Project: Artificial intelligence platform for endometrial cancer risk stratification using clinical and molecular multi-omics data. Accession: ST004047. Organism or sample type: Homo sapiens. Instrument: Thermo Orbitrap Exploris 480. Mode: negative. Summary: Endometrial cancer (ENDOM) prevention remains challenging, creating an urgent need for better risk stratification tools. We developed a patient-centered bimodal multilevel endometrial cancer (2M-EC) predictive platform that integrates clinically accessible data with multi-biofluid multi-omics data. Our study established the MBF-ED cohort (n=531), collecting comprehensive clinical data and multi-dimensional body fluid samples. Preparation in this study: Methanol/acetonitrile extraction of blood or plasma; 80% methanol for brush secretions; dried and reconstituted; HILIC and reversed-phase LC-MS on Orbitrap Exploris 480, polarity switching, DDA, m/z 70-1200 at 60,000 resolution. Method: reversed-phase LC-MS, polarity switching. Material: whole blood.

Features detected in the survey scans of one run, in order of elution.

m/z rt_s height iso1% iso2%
177.092 427 1.2e6 - -
285.989 428 5.4e6 14 -
225.111 428 4.7e6 13 -
291.083 428 3.8e6 - -
193.160 428 2.8e6 - -
132.030 428 2.2e6 - -
249.186 428 1.9e6 - -
201.150 428 1.7e6 - -
174.002 428 1.6e6 - -
313.065 428 1.5e6 - -
155.108 428 1.5e6 - -
183.139 428 1.1e6 - -
340.000 428 9.7e5 - -
116.972 428 9.5e5 - -
195.103 428 9.0e5 - -
242.000 428 8.6e5 - -
171.027 428 8.5e5 - -
119.947 428 7.7e5 - -
341.170 428 7.3e5 33 -
335.047 428 7.2e5 - -
223.020 428 7.0e5 - -
172.991 428 6.4e5 - -
134.047 428 6.2e5 - -
228.085 428 6.1e5 - -
329.233 428 4.1e6 20 -
337.238 428 3.5e6 20 -
295.624 428 1.9e6 28 -
375.179 428 1.5e6 33 -
378.153 428 1.4e6 20 -
528.177 428 1.4e6 33 -
401.127 428 1.1e6 - -
192.116 428 7.5e5 - -
385.238 428 6.5e5 - -
510.253 429 7.0e6 31 5
236.105 429 6.2e6 15 -
221.155 429 4.8e6 15 -
279.159 429 2.0e6 18 -
435.221 429 1.9e6 30 -
220.147 429 1.6e6 - -
227.129 429 1.5e6 - -
532.235 429 1.0e6 41 -
272.111 429 9.6e5 - -
185.118 429 9.4e5 - -
269.137 429 8.4e5 - -
597.363 429 8.0e5 34 -
446.291 429 7.0e5 - -
319.131 430 2.3e6 - -
255.620 430 1.6e6 49 -
247.170 430 8.1e5 - -
543.376 430 1.4e6 34 -
345.171 430 1.2e6 - -
226.181 430 9.4e5 - -
308.660 430 6.6e5 - -
445.280 430 6.5e5 - -
321.147 431 7.1e6 16 -
371.191 431 3.0e6 22 -
309.668 431 2.7e6 33 -
493.244 431 1.1e6 29 -
343.129 431 1.1e6 - -
489.284 431 8.7e5 - -
642.340 431 7.1e5 - -
625.359 432 5.1e6 37 -
312.176 432 4.9e6 41 -
647.341 432 1.6e6 42 -
401.201 432 1.4e6 23 -
485.327 432 1.1e6 34 -
242.176 432 5.9e6 16 -
469.364 432 4.1e6 29 -
532.360 432 1.1e6 32 -
227.165 432 8.5e5 - -
611.379 433 4.0e6 40 10
550.245 433 2.7e6 - -
305.176 433 2.1e6 22 -
331.191 433 1.3e6 20 -
213.186 433 1.1e6 - -
261.631 433 9.1e5 26 -
304.160 433 8.1e5 - -
608.343 433 7.6e5 - -
466.198 433 7.4e5 - -
264.625 433 6.8e5 41 -
253.083 434 2.8e6 - -
303.668 434 2.6e6 39 -
367.134 434 1.1e6 - -
304.630 434 1.0e6 44 -
545.145 434 6.8e5 - -
401.302 434 6.7e5 - -
497.220 434 6.6e5 - -
433.280 434 2.0e6 25 -
147.118 434 1.5e6 - -
223.170 434 1.1e6 - -
503.320 434 1.0e6 - -
399.185 435 3.1e6 28 -
237.149 435 2.4e6 - -
627.374 435 2.3e6 34 -
248.132 435 1.6e6 - -
497.291 435 9.6e5 - -
452.136 435 7.6e5 - -
209.154 435 6.7e5 - -
467.228 435 6.5e5 - -
489.270 436 3.5e6 31 -
